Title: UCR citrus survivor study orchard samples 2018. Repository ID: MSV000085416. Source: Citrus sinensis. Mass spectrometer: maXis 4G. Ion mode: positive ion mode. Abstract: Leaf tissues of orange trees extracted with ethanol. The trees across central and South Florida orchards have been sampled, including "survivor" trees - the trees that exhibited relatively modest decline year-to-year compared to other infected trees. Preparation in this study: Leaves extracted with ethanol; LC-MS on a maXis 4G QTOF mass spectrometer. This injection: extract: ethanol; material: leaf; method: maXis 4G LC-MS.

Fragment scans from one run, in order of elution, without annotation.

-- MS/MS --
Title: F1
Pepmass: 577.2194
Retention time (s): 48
349.140:100.00 / 350.145:33.11 / 346.245:23.14 / 345.237:13.51 / 259.099:8.30 /
243.176:7.44 / 351.152:5.87 / 229.087:4.46 / 347.232:4.25 / 188.069:4.20

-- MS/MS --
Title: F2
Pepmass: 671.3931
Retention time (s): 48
349.140:100.00 / 346.251:23.44 / 345.244:23.28 / 125.058:21.72 / 350.138:19.37 /
327.160:15.94 / 311.106:14.69 / 81.030:12.03 / 147.043:11.56 / 203.176:9.06

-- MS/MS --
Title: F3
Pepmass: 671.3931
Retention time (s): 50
349.139:100.00 / 345.245:47.71 / 346.246:31.59 / 350.144:28.76 / 81.031:22.60 /
243.173:21.01 / 327.156:13.90 / 329.160:9.32 / 259.107:8.84 / 229.083:7.90

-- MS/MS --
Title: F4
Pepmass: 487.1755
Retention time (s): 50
259.096:100.00 / 229.084:15.49 / 260.100:14.89 / 229.048:9.36 / 243.102:6.53 /
166.087:6.30 / 227.072:4.21 / 201.052:4.13 / 213.055:3.66 / 217.086:3.13

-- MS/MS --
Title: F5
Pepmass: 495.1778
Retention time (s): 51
265.083:100.00 / 267.098:60.69 / 493.128:20.62 / 251.068:19.85 / 266.087:15.17 /
268.098:15.17 / 327.161:9.99 / 269.079:9.21 / 259.095:8.56 / 323.050:6.35

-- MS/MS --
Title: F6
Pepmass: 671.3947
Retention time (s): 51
349.142:100.00 / 345.239:46.75 / 346.248:31.57 / 350.148:20.13 / 327.162:16.56 /
125.059:14.25 / 348.184:13.46 / 81.030:13.00 / 243.169:12.38 / 86.094:8.98

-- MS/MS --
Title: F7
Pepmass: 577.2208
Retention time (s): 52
349.143:100.00 / 350.150:23.11 / 346.243:15.53 / 345.242:8.11 / 81.031:7.74 /
244.178:7.68 / 349.080:5.83 / 260.100:4.93 / 243.173:4.35 / 251.058:3.97

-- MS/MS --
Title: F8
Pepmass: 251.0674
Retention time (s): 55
251.067:100.00 / 149.096:5.36 / 119.088:4.27 / 235.161:3.87 / 221.946:3.78 /
196.070:3.57 / 229.004:3.57 / 151.105:3.28 / 202.067:3.28 / 166.082:3.18

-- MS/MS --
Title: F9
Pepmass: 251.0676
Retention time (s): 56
251.069:100.00 / 195.069:5.02 / 235.043:3.48 / 121.087:2.32 / 129.020:2.08 /
162.964:1.93 / 137.062:1.79 / 170.038:1.74 / 186.119:1.74 / 242.932:1.74

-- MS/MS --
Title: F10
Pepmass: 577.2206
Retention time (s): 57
349.140:100.00 / 350.146:33.50 / 346.246:10.67 / 345.241:6.20 / 244.178:3.57 /
125.057:3.38 / 260.097:3.24 / 321.139:3.05 / 518.986:3.05

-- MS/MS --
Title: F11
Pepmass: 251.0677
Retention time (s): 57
251.068:100.00 / 84.961:3.17 / 204.088:2.52 / 147.115:2.46 / 96.043:2.39 /
239.013:2.39 / 134.061:2.33 / 177.056:2.27 / 249.125:2.27 / 141.087:2.20

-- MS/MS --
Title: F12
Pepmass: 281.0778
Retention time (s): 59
281.079:100.00 / 137.078:8.29 / 147.047:8.29 / 221.087:8.01 / 136.074:6.88 /
245.031:5.76 / 208.951:5.62 / 99.078:5.48 / 119.048:4.50 / 135.094:4.50

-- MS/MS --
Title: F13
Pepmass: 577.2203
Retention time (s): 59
349.141:100.00 / 350.145:26.73 / 346.245:18.41 / 345.242:12.74 / 125.055:6.09 /
244.173:4.89 / 243.176:4.25 / 251.067:3.99 / 229.083:3.73 / 147.040:3.22

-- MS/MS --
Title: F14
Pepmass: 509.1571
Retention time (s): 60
281.078:100.00 / 251.068:42.99 / 299.087:28.25 / 282.081:22.01 / 269.076:10.00 /
300.091:7.37 / 252.072:6.83 / 322.105:3.47 / 225.075:3.22 / 261.103:3.16

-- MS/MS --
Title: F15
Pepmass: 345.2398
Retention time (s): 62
243.172:100.00 / 81.031:84.28 / 125.054:36.96 / 345.240:33.15 / 327.159:18.31 /
163.146:16.58 / 93.069:14.69 / 86.095:14.50 / 185.167:14.50 / 147.042:13.12

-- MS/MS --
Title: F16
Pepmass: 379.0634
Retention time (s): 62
379.065:100.00 / 233.026:87.94 / 147.043:69.97 / 313.141:43.92 / 377.147:30.32 /
257.080:24.50 / 169.027:19.97 / 173.061:13.60 / 229.084:13.32 / 119.045:9.06

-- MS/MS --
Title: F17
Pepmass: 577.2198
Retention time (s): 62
349.140:100.00 / 350.147:14.71 / 346.243:13.29 / 125.057:12.55 / 243.172:8.58 /
188.069:8.40 / 147.044:6.65 / 345.242:4.37 / 321.145:4.32 / 347.260:4.14

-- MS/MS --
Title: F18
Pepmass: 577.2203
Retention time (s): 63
349.141:100.00 / 350.144:16.32 / 81.030:10.28 / 188.069:8.45 / 244.181:6.99 /
346.246:5.87 / 345.238:5.76 / 125.053:4.52 / 147.041:4.05 / 390.209:3.93

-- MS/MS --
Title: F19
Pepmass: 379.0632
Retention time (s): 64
379.063:100.00 / 233.026:61.47 / 313.145:28.25 / 147.044:15.37 / 169.027:11.65 /
257.083:8.80 / 122.097:7.93 / 86.095:7.31 / 377.147:5.27 / 84.043:5.14

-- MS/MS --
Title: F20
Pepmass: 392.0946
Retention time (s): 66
392.098:100.00 / 230.042:45.31 / 148.060:23.82 / 215.139:14.82 / 177.088:14.58 /
349.143:12.15 / 203.056:10.57 / 232.096:10.21 / 171.068:9.60 / 86.094:9.23

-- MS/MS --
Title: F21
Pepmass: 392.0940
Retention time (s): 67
392.096:100.00 / 230.044:26.39 / 143.032:12.04 / 86.096:11.72 / 259.095:9.21 /
215.141:7.86 / 390.187:7.86 / 203.051:7.08 / 148.059:6.82 / 232.090:5.92

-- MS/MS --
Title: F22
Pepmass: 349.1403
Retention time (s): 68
349.140:100.00 / 86.095:14.56 / 347.132:9.18 / 245.080:5.14 / 347.171:5.14 /
147.041:4.53 / 120.079:3.67 / 347.250:3.67 / 185.076:3.61 / 146.059:3.37

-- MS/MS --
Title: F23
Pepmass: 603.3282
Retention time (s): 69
345.238:100.00 / 349.139:99.02 / 147.043:34.69 / 346.245:22.63 / 259.094:22.30 /
125.057:19.93 / 379.060:17.68 / 243.173:15.62 / 81.029:13.57 / 350.139:11.64

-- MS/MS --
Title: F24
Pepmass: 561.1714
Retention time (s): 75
188.070:100.00 / 205.097:98.19 / 146.060:31.18 / 189.074:19.24 / 206.101:14.43 /
144.079:9.90 / 118.063:7.42 / 147.062:5.26 / 159.090:4.64 / 132.081:3.22

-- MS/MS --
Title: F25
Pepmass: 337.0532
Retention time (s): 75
337.052:100.00 / 147.045:70.31 / 259.097:9.81 / 148.047:8.06 / 163.146:7.09 /
247.149:6.12 / 199.077:5.24 / 335.135:5.15 / 275.055:5.05 / 127.091:4.95

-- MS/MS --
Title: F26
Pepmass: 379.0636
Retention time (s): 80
379.063:100.00 / 233.027:41.26 / 147.044:21.45 / 169.027:10.83 / 313.142:9.78 /
218.116:6.45 / 360.239:5.99 / 119.047:5.97 / 362.248:5.75 / 120.080:4.54

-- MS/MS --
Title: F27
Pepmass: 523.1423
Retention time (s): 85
523.144:100.00 / 265.085:15.56 / 281.079:12.99 / 265.152:9.53 / 177.053:7.15 /
215.032:5.40 / 147.044:5.12 / 207.061:4.93 / 267.099:4.85 / 331.095:4.01

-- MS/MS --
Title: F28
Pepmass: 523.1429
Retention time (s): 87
523.143:100.00 / 265.080:10.42 / 175.039:8.34 / 265.155:7.21 / 177.052:6.95 /
267.098:6.73 / 207.066:5.04 / 136.074:4.95 / 129.099:4.69 / 266.088:4.56

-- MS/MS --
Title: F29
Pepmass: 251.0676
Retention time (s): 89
251.070:100.00 / 120.080:19.95 / 147.045:17.65 / 152.146:13.29 / 185.159:12.54 /
127.032:12.27 / 236.001:11.25 / 177.052:11.00 / 131.083:10.74 / 182.084:10.74

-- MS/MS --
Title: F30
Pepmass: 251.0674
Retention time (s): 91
120.079:100.00 / 147.040:82.93 / 134.041:81.58 / 240.074:72.39 / 87.097:67.12 /
199.040:63.15 / 203.031:63.15 / 121.074:57.93 / 235.086:57.93 / 247.182:56.58

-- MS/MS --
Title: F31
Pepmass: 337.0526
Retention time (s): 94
337.054:100.00 / 176.069:73.34 / 147.045:19.25 / 189.072:7.14 / 177.072:6.14 /
187.016:3.57 / 187.084:3.57 / 319.043:3.57 / 131.113:3.41 / 134.052:2.99

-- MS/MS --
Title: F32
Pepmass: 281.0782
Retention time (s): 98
281.075:100.00 / 91.052:25.24 / 235.097:13.92 / 204.083:12.98 / 203.107:11.08 /
213.059:11.08 / 165.053:10.61 / 217.079:10.38 / 199.122:9.91 / 161.057:9.67

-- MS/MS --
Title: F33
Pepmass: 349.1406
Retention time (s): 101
349.142:100.00 / 347.250:8.00 / 188.108:7.60 / 86.097:6.34 / 216.105:5.55 /
188.068:4.91 / 260.107:4.75 / 116.071:4.44 / 136.080:4.12 / 225.131:4.12

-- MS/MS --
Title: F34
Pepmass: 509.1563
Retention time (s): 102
281.077:100.00 / 251.067:34.77 / 282.083:22.20 / 299.090:17.31 / 252.072:9.51 /
269.075:7.79 / 229.078:6.47 / 283.081:5.29 / 259.099:5.25 / 507.239:4.71

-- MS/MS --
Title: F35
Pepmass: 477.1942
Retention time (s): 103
251.067:100.00 / 477.193:50.93 / 229.085:26.56 / 269.079:20.37 / 86.094:10.13 /
252.078:8.47 / 177.058:8.18 / 475.235:8.02 / 430.178:7.18 / 127.037:6.63

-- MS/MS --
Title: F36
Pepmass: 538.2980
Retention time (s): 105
281.077:100.00 / 538.299:50.83 / 156.077:27.42 / 235.168:23.24 / 253.180:22.63 /
282.085:15.83 / 299.089:12.88 / 259.102:12.05 / 110.071:8.72 / 242.147:8.50

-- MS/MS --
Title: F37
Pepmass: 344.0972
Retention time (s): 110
134.059:100.00 / 135.062:13.44 / 243.171:7.69 / 199.184:7.60 / 86.097:6.83 /
81.030:6.00 / 344.102:5.38 / 116.068:5.35 / 125.056:4.00 / 227.173:3.26

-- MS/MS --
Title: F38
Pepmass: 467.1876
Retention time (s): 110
467.190:100.00 / 222.076:74.27 / 289.051:53.61 / 465.132:38.75 / 120.079:27.15 /
424.295:26.44 / 133.049:24.83 / 243.102:22.05 / 127.038:20.89 / 425.304:19.73

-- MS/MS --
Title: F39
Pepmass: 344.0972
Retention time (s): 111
134.059:100.00 / 135.063:21.77 / 116.070:12.15 / 86.098:10.46 / 243.176:9.13 /
125.053:6.74 / 227.174:6.67 / 229.089:5.48 / 229.129:5.41 / 116.050:5.27

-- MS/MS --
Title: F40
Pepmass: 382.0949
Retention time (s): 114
219.065:100.00 / 261.076:49.12 / 382.093:19.80 / 313.143:10.83 / 220.067:10.01 /
262.080:7.36 / 203.034:6.14 / 191.032:5.87 / 203.069:4.69 / 243.067:4.53

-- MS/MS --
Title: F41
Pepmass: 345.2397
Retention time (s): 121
243.168:100.00 / 345.242:87.16 / 125.055:81.40 / 81.030:80.08 / 86.094:37.50 /
199.175:32.76 / 229.085:29.05 / 244.171:23.65 / 143.117:21.29 / 240.059:21.29

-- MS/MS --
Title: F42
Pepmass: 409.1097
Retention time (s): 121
409.110:100.00 / 186.107:29.61 / 127.030:14.07 / 230.093:10.94 / 364.247:8.31 /
407.130:8.09 / 390.219:7.22 / 346.230:6.57 / 391.215:6.35 / 253.115:6.05

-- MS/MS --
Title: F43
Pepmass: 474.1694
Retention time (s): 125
430.180:100.00 / 185.097:98.97 / 474.170:34.23 / 203.069:31.98 / 127.031:30.66 /
186.104:23.50 / 431.182:23.16 / 126.024:11.55 / 229.084:10.28 / 230.095:7.67

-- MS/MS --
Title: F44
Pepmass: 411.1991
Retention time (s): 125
411.200:100.00 / 409.109:55.57 / 323.074:36.72 / 86.096:4.79 / 251.093:4.74 /
409.178:4.24 / 199.181:4.18 / 119.090:3.91 / 307.102:3.69 / 324.084:3.63

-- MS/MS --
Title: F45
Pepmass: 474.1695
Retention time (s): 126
430.180:100.00 / 185.097:62.01 / 474.171:39.97 / 431.183:26.25 / 127.032:19.35 /
186.103:17.74 / 203.070:13.29 / 126.024:8.38 / 230.096:7.28 / 281.077:6.30

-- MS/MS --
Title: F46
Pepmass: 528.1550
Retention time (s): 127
245.080:100.00 / 528.158:48.12 / 222.076:42.85 / 203.069:39.97 / 247.095:25.29 /
175.038:19.62 / 366.098:18.60 / 187.036:17.58 / 246.081:15.78 / 525.223:14.58

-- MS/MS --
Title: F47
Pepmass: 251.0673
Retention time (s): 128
251.068:100.00 / 234.088:21.03 / 197.096:19.84 / 238.055:19.45 / 120.082:17.07 /
149.061:16.66 / 183.083:15.87 / 225.055:15.87 / 161.005:15.08 / 209.060:15.08

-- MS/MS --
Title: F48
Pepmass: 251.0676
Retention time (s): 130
251.070:100.00 / 203.023:18.74 / 145.101:16.71 / 120.079:15.19 / 129.102:15.19 /
199.063:14.43 / 239.068:14.17 / 111.078:11.65 / 197.131:10.89 / 243.103:10.89

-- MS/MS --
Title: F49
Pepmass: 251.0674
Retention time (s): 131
251.068:100.00 / 239.075:15.62 / 129.099:12.73 / 172.097:9.51 / 193.049:9.34 /
121.029:8.66 / 220.097:8.49 / 238.054:8.49 / 143.056:7.47 / 220.044:7.47

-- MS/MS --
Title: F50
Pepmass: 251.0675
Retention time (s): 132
251.066:100.00 / 187.089:16.78 / 213.057:14.48 / 85.031:14.26 / 95.084:13.33 /
127.056:11.49 / 193.050:11.49 / 177.055:9.42 / 195.062:9.42 / 206.000:9.42

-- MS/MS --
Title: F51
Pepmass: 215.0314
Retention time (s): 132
215.032:100.00 / 193.059:40.94 / 161.035:30.71 / 199.912:14.17 / 127.074:11.02 /
155.054:11.02 / 84.963:10.76 / 119.083:10.50 / 173.075:10.50 / 186.096:10.24

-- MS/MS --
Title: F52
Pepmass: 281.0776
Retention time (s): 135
281.081:100.00 / 135.041:36.35 / 112.990:12.95 / 220.131:12.27 / 261.027:12.27 /
253.112:11.36 / 245.077:11.14 / 215.019:10.68 / 154.045:10.46 / 175.038:10.46

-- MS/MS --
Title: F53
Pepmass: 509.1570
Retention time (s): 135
281.078:100.00 / 251.067:50.63 / 213.076:41.36 / 299.088:30.10 / 282.083:22.14 /
252.071:14.36 / 348.277:13.68 / 269.082:12.96 / 330.258:12.46 / 180.039:8.80

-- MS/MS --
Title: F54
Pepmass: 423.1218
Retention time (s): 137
203.070:100.00 / 176.070:76.27 / 423.123:64.70 / 179.048:25.15 / 245.081:23.63 /
204.072:15.94 / 175.038:14.18 / 187.037:11.71 / 261.124:9.59 / 177.074:9.13

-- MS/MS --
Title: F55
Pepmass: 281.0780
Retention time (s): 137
281.078:100.00 / 193.038:19.36 / 236.139:15.16 / 225.010:14.20 / 203.186:13.87 /
270.086:13.87 / 152.077:13.55 / 192.064:12.90 / 255.063:12.26 / 109.102:11.94

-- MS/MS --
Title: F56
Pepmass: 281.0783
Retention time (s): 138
281.078:100.00 / 269.059:7.83 / 241.069:7.70 / 279.193:7.18 / 209.042:6.79 /
235.071:6.79 / 220.078:6.52 / 217.095:5.61 / 219.996:5.48 / 259.099:5.35

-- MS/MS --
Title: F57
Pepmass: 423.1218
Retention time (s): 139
203.069:100.00 / 176.070:64.40 / 423.122:53.61 / 245.080:24.05 / 179.048:17.47 /
204.072:15.52 / 175.038:11.53 / 187.038:8.44 / 177.073:7.50 / 246.086:5.36

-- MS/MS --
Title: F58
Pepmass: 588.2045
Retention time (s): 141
588.206:100.00 / 365.104:11.15 / 585.198:6.61 / 327.160:5.86 / 426.155:3.13 /
347.093:3.10 / 366.102:3.02 / 585.698:2.72 / 349.140:2.61 / 267.115:2.57

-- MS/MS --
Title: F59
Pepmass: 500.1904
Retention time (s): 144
500.193:100.00 / 497.197:57.13 / 218.116:55.42 / 380.171:40.72 / 498.204:32.01 /
259.097:22.18 / 453.206:16.66 / 121.027:16.32 / 174.089:11.79 / 229.082:11.16

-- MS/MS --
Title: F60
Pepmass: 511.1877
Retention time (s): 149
511.189:100.00 / 281.077:90.72 / 242.116:54.79 / 508.182:54.49 / 251.068:40.48 /
260.128:36.40 / 509.183:26.42 / 425.139:24.18 / 210.089:19.30 / 299.086:18.53

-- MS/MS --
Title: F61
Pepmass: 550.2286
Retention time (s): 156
224.107:100.00 / 242.118:83.94 / 105.032:32.64 / 225.108:18.60 / 243.123:15.94 /
213.090:4.68 / 404.173:4.10 / 207.063:3.99 / 327.157:3.99 / 245.083:3.30

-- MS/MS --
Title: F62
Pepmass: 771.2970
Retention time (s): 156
771.297:100.00 / 224.106:47.19 / 121.063:23.55 / 105.033:21.01 / 530.190:19.70 /
512.176:8.97 / 138.089:8.31 / 225.109:8.21 / 127.039:7.16 / 242.115:6.12

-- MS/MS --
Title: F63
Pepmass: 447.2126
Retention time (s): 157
134.059:100.00 / 447.212:67.29 / 152.108:25.49 / 121.063:14.21 / 135.063:10.35 /
296.112:6.32 / 116.047:3.21

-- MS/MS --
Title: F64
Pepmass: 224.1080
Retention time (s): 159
105.033:100.00 / 224.107:48.05 / 134.060:23.73 / 121.064:19.95 / 81.032:5.02 /
133.099:4.69 / 93.068:4.50 / 135.068:3.91 / 207.133:3.85 / 107.085:3.65

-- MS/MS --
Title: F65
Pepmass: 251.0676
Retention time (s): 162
251.068:100.00 / 85.028:11.90 / 204.063:11.46 / 205.147:10.35 / 228.083:9.25 /
128.044:8.59 / 177.001:8.15 / 249.194:8.15 / 192.063:7.93 / 107.047:7.71

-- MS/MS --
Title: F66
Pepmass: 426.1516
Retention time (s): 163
426.151:100.00 / 203.050:15.89 / 150.053:15.70 / 245.182:14.39 / 339.122:12.34 /
424.151:12.34 / 127.037:11.40 / 383.457:11.21 / 122.027:9.72 / 229.086:9.72

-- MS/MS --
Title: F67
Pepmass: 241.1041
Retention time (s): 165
241.104:100.00 / 189.052:10.60 / 239.088:4.66 / 131.047:3.58 / 187.042:2.97 /
81.071:2.70 / 145.072:2.43 / 199.075:2.35 / 159.037:2.31 / 212.101:2.24

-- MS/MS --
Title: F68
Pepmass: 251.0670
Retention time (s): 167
251.066:100.00 / 195.068:12.37 / 217.050:9.62 / 132.087:8.25 / 139.004:7.04 /
203.203:6.87 / 119.082:6.70 / 181.011:6.70 / 165.059:6.53 / 203.030:6.19

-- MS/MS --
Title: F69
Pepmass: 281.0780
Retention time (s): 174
228.067:100.00 / 281.079:93.99 / 203.071:17.52 / 256.060:13.17 / 239.087:12.92 /
263.092:11.64 / 279.159:9.59 / 191.034:9.46 / 264.095:8.18 / 184.053:7.80

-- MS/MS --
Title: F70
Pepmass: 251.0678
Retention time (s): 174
251.071:100.00 / 229.038:13.71 / 142.074:11.15 / 184.073:10.86 / 143.052:10.57 /
177.052:10.57 / 183.129:10.00 / 191.072:10.00 / 218.133:10.00 / 219.078:10.00

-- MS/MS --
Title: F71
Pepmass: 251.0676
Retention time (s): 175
251.067:100.00 / 239.047:14.22 / 173.012:12.65 / 120.079:11.29 / 208.076:10.83 /
191.065:10.16 / 219.031:9.25 / 146.059:9.03 / 169.002:8.58 / 201.139:8.58

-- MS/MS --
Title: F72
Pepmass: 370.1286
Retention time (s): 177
370.129:100.00 / 188.069:41.09 / 354.098:32.20 / 309.074:23.43 / 190.082:21.78 /
251.070:21.78 / 280.060:21.64 / 175.038:19.18 / 223.073:18.91 / 352.120:18.49

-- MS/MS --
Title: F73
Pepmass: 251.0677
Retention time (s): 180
251.069:100.00 / 232.097:13.37 / 182.073:11.64 / 163.072:11.21 / 162.991:9.27 /
159.118:8.40 / 177.052:7.76 / 165.061:7.54 / 177.033:7.54 / 98.987:7.33

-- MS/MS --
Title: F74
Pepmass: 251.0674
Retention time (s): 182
251.065:100.00 / 151.037:18.80 / 189.110:18.80 / 203.039:17.09 / 146.063:16.66 /
249.084:16.66 / 208.043:15.38 / 219.063:15.38 / 127.007:14.53 / 187.144:14.53

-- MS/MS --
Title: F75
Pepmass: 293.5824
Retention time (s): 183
105.033:100.00 / 224.109:31.23 / 251.069:29.49 / 98.974:25.15 / 217.035:15.00 /
261.027:14.78 / 157.017:14.71 / 269.076:12.03 / 252.070:11.45 / 131.003:10.07

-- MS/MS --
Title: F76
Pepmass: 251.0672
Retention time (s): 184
251.069:100.00 / 177.054:13.20 / 117.066:12.50 / 195.070:11.11 / 172.059:7.87 /
154.016:7.41 / 235.172:6.71 / 101.060:6.48 / 247.085:6.25 / 100.079:5.79

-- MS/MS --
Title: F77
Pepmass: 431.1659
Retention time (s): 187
183.113:100.00 / 165.103:77.05 / 431.167:44.48 / 137.106:10.72 / 181.096:10.22 /
166.104:9.25 / 105.017:6.90 / 85.025:6.26 / 184.116:5.70 / 231.048:5.66

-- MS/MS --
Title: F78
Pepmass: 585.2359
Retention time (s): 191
327.158:100.00 / 445.255:71.73 / 427.250:54.39 / 409.230:43.70 / 505.278:43.24 /
428.253:41.58 / 274.074:40.62 / 219.173:37.77 / 506.280:35.16 / 417.260:33.25

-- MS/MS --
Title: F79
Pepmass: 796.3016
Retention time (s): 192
224.107:100.00 / 242.117:51.56 / 105.033:34.55 / 225.110:16.33 / 243.118:8.20 /
692.255:6.26 / 127.040:4.81 / 656.237:4.37 / 85.027:4.14 / 106.035:4.07

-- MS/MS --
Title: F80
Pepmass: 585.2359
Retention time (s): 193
327.155:100.00 / 583.231:55.27 / 218.080:41.02 / 159.119:34.91 / 259.095:31.74 /
350.147:30.69 / 328.163:29.10 / 346.243:28.83 / 373.152:23.55 / 445.248:23.28

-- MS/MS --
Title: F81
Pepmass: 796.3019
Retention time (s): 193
224.107:100.00 / 242.118:64.50 / 225.110:22.16 / 105.033:20.85 / 243.122:16.31 /
127.039:6.55 / 692.258:5.26 / 656.232:5.08 / 796.291:3.45 / 145.053:3.32

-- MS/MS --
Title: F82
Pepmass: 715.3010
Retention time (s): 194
701.356:100.00 / 245.076:98.24 / 201.166:89.36 / 497.287:83.45 / 443.241:81.64 /
353.079:78.12 / 498.293:76.32 / 479.274:74.56 / 515.291:71.00 / 157.101:64.50

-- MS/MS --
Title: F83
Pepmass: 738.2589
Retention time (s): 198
224.106:100.00 / 242.117:39.53 / 105.033:31.76 / 251.063:9.05 / 225.111:8.98 /
229.086:8.80 / 175.037:7.64 / 243.122:7.51 / 735.284:7.32 / 735.361:6.99

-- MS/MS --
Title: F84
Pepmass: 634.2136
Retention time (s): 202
224.107:100.00 / 631.274:40.06 / 242.117:39.09 / 105.033:38.96 / 127.038:31.27 /
632.276:23.03 / 225.111:21.28 / 145.049:15.31 / 231.049:10.67 / 243.115:7.93

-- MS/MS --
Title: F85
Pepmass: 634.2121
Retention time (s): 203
224.106:100.00 / 242.118:37.26 / 105.032:31.67 / 631.273:24.73 / 127.037:18.15 /
225.109:16.97 / 632.279:15.43 / 145.049:13.98 / 375.092:9.42 / 249.060:8.94

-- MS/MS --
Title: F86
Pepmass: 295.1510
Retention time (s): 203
295.151:100.00 / 147.046:13.18 / 275.147:11.51 / 177.049:6.59 / 157.098:6.26 /
259.135:5.92 / 155.087:5.25 / 147.840:5.14 / 270.084:4.92 / 134.103:4.69

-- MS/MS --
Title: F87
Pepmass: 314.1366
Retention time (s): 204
314.135:100.00 / 229.085:18.25 / 257.085:11.24 / 149.059:10.66 / 199.118:9.49 /
259.095:9.34 / 194.094:9.05 / 204.085:9.05 / 312.170:8.91 / 181.099:8.03

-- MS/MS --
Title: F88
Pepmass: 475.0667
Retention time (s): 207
475.066:100.00 / 267.062:17.31 / 203.069:16.38 / 251.068:9.77 / 175.037:9.56 /
229.088:8.70 / 285.068:5.51 / 313.145:4.97 / 217.122:4.76 / 371.055:4.30

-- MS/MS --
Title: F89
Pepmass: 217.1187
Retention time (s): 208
217.118:100.00 / 176.010:6.06 / 184.048:5.93 / 134.018:5.80 / 179.036:5.53 /
159.121:5.39 / 143.023:5.26 / 173.136:5.12 / 147.042:4.72 / 170.039:4.72

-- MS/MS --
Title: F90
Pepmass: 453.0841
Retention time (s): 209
203.070:100.00 / 245.081:27.73 / 229.087:26.22 / 175.037:14.58 / 204.074:11.93 /
288.086:6.59 / 187.037:5.85 / 289.085:4.84 / 95.052:4.05 / 191.087:3.99

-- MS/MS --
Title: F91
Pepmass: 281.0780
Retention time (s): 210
281.080:100.00 / 217.086:16.11 / 215.105:15.44 / 161.055:13.43 / 221.079:12.52 /
265.131:10.52 / 129.067:8.95 / 197.083:8.95 / 223.090:8.28 / 130.064:8.06

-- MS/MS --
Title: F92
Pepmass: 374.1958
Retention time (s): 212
374.197:100.00 / 230.117:38.84 / 272.126:31.15 / 202.085:14.36 / 172.075:6.44 /
273.133:5.88 / 244.133:5.22 / 216.102:4.24 / 200.069:4.05 / 231.117:4.05

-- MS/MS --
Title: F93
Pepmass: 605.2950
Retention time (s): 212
443.242:100.00 / 383.220:36.08 / 444.246:30.69 / 323.201:22.29 / 312.118:20.87 /
349.141:18.44 / 605.294:13.38 / 345.240:9.92 / 175.076:9.56 / 315.082:9.47

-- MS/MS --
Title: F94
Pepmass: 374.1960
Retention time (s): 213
374.196:100.00 / 272.127:51.71 / 230.116:51.32 / 202.085:30.98 / 200.071:7.78 /
172.074:7.43 / 216.101:6.63 / 327.160:5.87 / 244.135:5.79 / 231.119:5.59

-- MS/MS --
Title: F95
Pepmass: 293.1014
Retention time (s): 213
233.081:100.00 / 293.103:21.66 / 205.049:21.07 / 221.045:16.16 / 217.049:13.51 /
234.083:13.24 / 275.092:12.90 / 251.064:8.85 / 245.078:8.61 / 273.132:6.65

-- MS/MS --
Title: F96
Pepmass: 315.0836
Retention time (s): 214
315.085:100.00 / 107.050:13.27 / 313.109:9.44 / 210.095:9.16 / 257.080:8.22 /
133.067:7.95 / 228.099:5.89 / 313.235:5.89 / 258.094:5.05 / 313.155:5.05

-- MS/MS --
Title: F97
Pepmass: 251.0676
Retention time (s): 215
251.069:100.00 / 189.052:21.31 / 195.073:18.58 / 233.152:12.02 / 77.034:11.75 /
249.113:11.20 / 97.028:10.66 / 162.064:10.38 / 195.039:10.11 / 215.085:10.11

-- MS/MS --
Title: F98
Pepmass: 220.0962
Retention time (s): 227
220.097:100.00 / 159.067:42.24 / 187.063:15.52 / 205.071:15.22 / 160.072:6.50 /
130.066:6.37 / 162.055:4.64 / 176.071:3.99 / 188.067:3.51 / 131.072:3.41

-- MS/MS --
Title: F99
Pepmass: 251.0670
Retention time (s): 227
251.067:100.00 / 207.053:18.57 / 111.118:17.30 / 209.135:17.30 / 157.068:16.88 /
229.107:16.88 / 124.846:16.46 / 236.067:16.03 / 230.092:15.61 / 160.072:14.77

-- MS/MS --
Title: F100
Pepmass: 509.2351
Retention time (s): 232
267.063:100.00 / 283.095:82.76 / 509.234:66.16 / 281.078:54.93 / 245.081:29.98 /
251.069:19.01 / 289.051:10.59 / 145.063:9.35 / 268.068:9.12 / 133.100:8.73
